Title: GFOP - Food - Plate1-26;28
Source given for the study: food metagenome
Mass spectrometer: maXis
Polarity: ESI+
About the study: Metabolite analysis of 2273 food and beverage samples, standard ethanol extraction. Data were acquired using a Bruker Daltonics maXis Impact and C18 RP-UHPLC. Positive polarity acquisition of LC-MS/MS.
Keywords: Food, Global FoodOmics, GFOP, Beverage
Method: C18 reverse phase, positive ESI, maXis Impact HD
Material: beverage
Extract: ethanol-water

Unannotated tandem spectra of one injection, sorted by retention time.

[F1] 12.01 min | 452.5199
strong (>30%): 452.5180
medium (5-30%): 132.9845 135.0036 203.0540
weak (<5%): 216.9252

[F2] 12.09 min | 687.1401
strong (>30%): 687.1333
medium (5-30%): 132.9846 135.0041 409.2648 685.4374
weak (<5%): 203.0531 337.0987 365.1011

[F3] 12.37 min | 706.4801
strong (>30%): 706.4818
medium (5-30%): 158.9633 203.0504 337.1062 365.1064 365.1333 366.1414
weak (<5%): 438.7863

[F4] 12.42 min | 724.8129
strong (>30%): 724.8141
medium (5-30%): 337.1036 365.1077 394.2386 417.2466 475.2933 649.4072 685.4394 686.4465 706.4743 709.8167

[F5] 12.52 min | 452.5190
strong (>30%): 452.5201
medium (5-30%): 135.0019

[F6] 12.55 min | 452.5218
strong (>30%): 452.5189
medium (5-30%): 135.0025
weak (<5%): 242.2811

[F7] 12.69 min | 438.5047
strong (>30%): 438.5047
medium (5-30%): 135.0016 203.0549

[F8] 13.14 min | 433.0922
strong (>30%): 158.9640 203.0516 365.1054
medium (5-30%): 90.9777 184.8885 185.0405 226.9496 267.0457 366.1109

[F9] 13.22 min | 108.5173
strong (>30%): 57.9373 97.0097 99.9485 101.9489 106.0135
medium (5-30%): 78.9985 88.0060 90.9482

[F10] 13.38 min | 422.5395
strong (>30%): 131.0007 149.0116 167.0218
medium (5-30%): 192.9099 282.9166 294.9014 331.0041 353.9537 393.9680 415.9742

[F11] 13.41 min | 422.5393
strong (>30%): 131.0009 149.0126 167.0233
medium (5-30%): 100.9910 112.9912 134.9964 289.9117 325.8829 331.9461 351.9668 373.9599 393.9640

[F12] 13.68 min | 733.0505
strong (>30%): 131.0009 149.0120 377.0180 622.0284 644.0104
medium (5-30%): 115.0387 167.0208 386.0232 602.0162 623.0345

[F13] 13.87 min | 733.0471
strong (>30%): 622.0281 644.0114
medium (5-30%): 131.0002 149.0115 167.0216 377.0176 386.0236 602.0211 623.0292 641.0016 645.0139

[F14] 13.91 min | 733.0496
strong (>30%): 131.0016 377.0190 622.0312 644.0137
medium (5-30%): 115.0367 149.0136 167.0215 386.0200 602.0259 623.0286 641.0107 645.0306 697.9837

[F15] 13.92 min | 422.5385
strong (>30%): 131.0007 149.0107 167.0227
medium (5-30%): 413.9781 415.9720
